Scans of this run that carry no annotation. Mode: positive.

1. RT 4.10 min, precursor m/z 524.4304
479.3740 100
419.3483 35
524.4285 27
461.3665 15
184.0728 8
489.4266 7
391.3195 6
307.2252 5
321.2480 4
279.2012 4
153.0573 4
251.1591 3
151.0753 3
506.3500 3
125.0615 3
265.1798 3
471.4231 3
237.1523 3
447.1171 3
165.0897 3
89.0624 3
191.1054 3

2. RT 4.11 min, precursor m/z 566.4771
369.3517 100
479.3757 74
88.1137 47
419.3585 11
461.3701 10
335.2641 8
307.2249 8
531.4780 7
293.2091 6
391.3242 5
153.0555 5
165.0924 5
265.1794 4
147.1173 4
161.1317 4
419.3405 3
100.1140 3
279.1945 3
88.0758 3
243.2096 3
548.3494 3
203.1831 3

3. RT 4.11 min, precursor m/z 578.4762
578.4810 100
479.3712 96
561.4855 40
419.3518 22
461.3631 14
543.4733 12
100.1129 7
391.3209 5
307.2284 3
293.2082 3
153.0552 3
525.4687 3
321.2419 3
265.1786 3
279.2338 2
165.0914 2
449.3610 2

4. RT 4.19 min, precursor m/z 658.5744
658.5748 100
100.1132 30
598.4216 21
641.5045 3
83.0866 2
473.2584 2
599.4254 2
641.4228 2
620.3912 2
567.3608 1
317.1858 1
641.3917 1
623.4731 1
599.4520 1
598.3260 1
597.4529 1
595.4193 1
534.8257 1
133.0867 1
191.0879 1
597.4195 1
559.3023 1

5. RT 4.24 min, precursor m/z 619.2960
619.2927 100
589.2781 14
117.0092 2
563.2469 2
533.2288 1
507.1661 1
617.3154 1
563.2075 1
339.2586 1
560.1527 1
575.2365 1
506.1707 1
498.9219 1
361.1466 1
601.5262 1

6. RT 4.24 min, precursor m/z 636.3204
619.2951 100
636.3204 13
589.2845 12
563.2342 4

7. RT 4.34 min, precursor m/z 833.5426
833.5460 100
704.3854 16
760.4545 15
798.5111 11
219.1740 10
648.2964 9
542.2817 8
816.5200 6
748.4572 5
742.4677 5
184.0716 5
669.5036 5
524.2793 5
757.5342 4
686.3777 4
775.5734 3
773.4550 3
771.4523 3
580.3692 2
816.4899 2
816.5037 2
686.3521 2

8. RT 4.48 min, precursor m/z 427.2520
427.2504 100
178.9992 22
164.9849 13
247.0657 8
261.0836 4
329.1397 3
194.9943 2
410.4037 2
101.1139 2
88.0750 1
245.0411 1
100.1123 1
367.0009 1
203.1111 1
89.1163 1
180.9755 1
192.9782 1
165.0900 1
81.0679 1
88.1125 1
143.0817 1
321.0025 1

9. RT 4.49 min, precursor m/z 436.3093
419.1630 100
391.2828 29
149.0230 22
436.3102 20
376.2884 17
419.3108 5
167.0309 3
418.1663 3
261.1494 3
353.2175 2

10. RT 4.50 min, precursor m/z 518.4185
518.4206 100
100.1124 48
417.1598 37
473.3208 20
417.2515 11
361.1910 9
360.3218 5
83.0869 4
419.3077 4
102.0915 4
305.1230 3
55.0573 2
229.0045 2
458.3172 2
149.0252 2
361.1021 2
88.1112 2
361.2139 2
473.2960 1
249.0709 1

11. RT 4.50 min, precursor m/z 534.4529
433.1554 100
534.4511 66
435.3403 49
474.3163 33
439.1225 33
100.1128 31
397.0486 29
452.3716 27
418.1631 26
377.0912 21
357.0755 16
517.3579 14
417.1484 12
362.2025 11
427.0843 10
335.1835 10
244.9969 9
336.1783 9
333.3171 9
321.0192 9
417.2571 7
362.0776 7

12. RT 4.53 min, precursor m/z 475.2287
419.1651 100
475.2256 65
418.1622 22
363.1006 7
147.0202 7
417.1573 7
362.1011 4
148.0233 3
149.0227 3
361.0937 3
335.1753 2
307.0383 2
305.0331 2
147.1163 2
165.0308 2

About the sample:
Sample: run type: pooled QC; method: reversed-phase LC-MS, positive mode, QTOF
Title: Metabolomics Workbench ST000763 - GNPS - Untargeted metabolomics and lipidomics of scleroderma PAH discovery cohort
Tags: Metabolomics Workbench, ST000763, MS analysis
